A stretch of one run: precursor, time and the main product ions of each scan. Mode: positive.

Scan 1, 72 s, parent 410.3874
mz <- c(283.125, 189.986, 284.146, 392.283, 134.076, 288.990, 375.904, 246.275, 285.147, 288.328)
intensity <- c(1000, 493, 422, 344, 212, 156, 141, 138, 132, 124)

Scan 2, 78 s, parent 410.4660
mz <- c(283.140, 190.026, 289.110, 391.986, 162.119, 284.156, 317.964, 117.084, 393.084, 374.178)
intensity <- c(1000, 485, 218, 138, 106, 97, 88, 68, 55, 46)

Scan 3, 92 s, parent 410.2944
mz <- c(283.071, 190.040, 162.099, 399.397, 252.147, 289.002, 379.149, 386.898, 389.680, 339.188)
intensity <- c(1000, 901, 329, 237, 184, 182, 170, 160, 157, 143)

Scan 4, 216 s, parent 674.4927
mz <- c(504.178, 244.049, 505.175, 636.798, 655.250, 563.172, 655.650, 653.397, 615.397, 609.836)
intensity <- c(1000, 277, 241, 90, 86, 63, 59, 54, 54, 51)

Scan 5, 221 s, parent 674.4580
mz <- c(504.220, 244.084, 505.070, 503.379, 637.880, 641.083, 660.460, 621.366, 623.679, 643.865)
intensity <- c(1000, 374, 136, 129, 81, 73, 60, 60, 58, 58)

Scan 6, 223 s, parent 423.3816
mz <- c(407.168, 406.031, 307.097, 387.022, 379.241, 234.053, 172.083, 335.928, 322.991, 283.334)
intensity <- c(1000, 724, 604, 567, 513, 415, 389, 371, 355, 304)

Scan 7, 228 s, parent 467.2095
mz <- c(423.045, 252.865, 402.742, 449.992, 227.116, 276.085, 376.209, 430.084, 314.174, 440.241)
intensity <- c(1000, 811, 675, 492, 478, 449, 435, 427, 419, 408)

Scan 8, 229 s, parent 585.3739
mz <- c(344.146, 486.112, 551.289, 345.257, 548.914, 279.053, 567.274, 357.178, 554.056, 227.008)
intensity <- c(1000, 192, 174, 162, 157, 142, 142, 130, 127, 116)

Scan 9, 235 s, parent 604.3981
mz <- c(489.129, 490.181, 326.161, 461.211, 360.213, 586.176, 441.192, 227.022, 507.165, 229.023)
intensity <- c(1000, 258, 203, 128, 115, 78, 63, 61, 58, 49)

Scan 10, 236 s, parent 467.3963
mz <- c(423.080, 449.184, 309.866, 284.897, 445.116, 360.439, 428.897, 427.797, 278.744, 450.959)
intensity <- c(1000, 780, 672, 596, 531, 502, 434, 433, 344, 334)

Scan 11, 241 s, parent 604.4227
mz <- c(489.202, 490.190, 326.048, 558.209, 491.109, 233.122, 360.146, 487.102, 571.366, 461.196)
intensity <- c(1000, 291, 239, 122, 120, 102, 102, 99, 89, 89)

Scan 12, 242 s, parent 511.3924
mz <- c(467.143, 423.080, 495.211, 312.100, 493.129, 448.075, 467.294, 494.218, 491.241, 475.117)
intensity <- c(1000, 473, 448, 401, 388, 313, 298, 246, 235, 209)

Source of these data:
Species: Fungi
Mass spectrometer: amaZon X
Preparation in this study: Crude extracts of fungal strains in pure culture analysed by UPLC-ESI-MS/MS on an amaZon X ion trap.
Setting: root endosphere isolate
Material: crude extract of pure fungal culture
Method: UPLC-ESI-MS/MS, amaZon X
Dataset: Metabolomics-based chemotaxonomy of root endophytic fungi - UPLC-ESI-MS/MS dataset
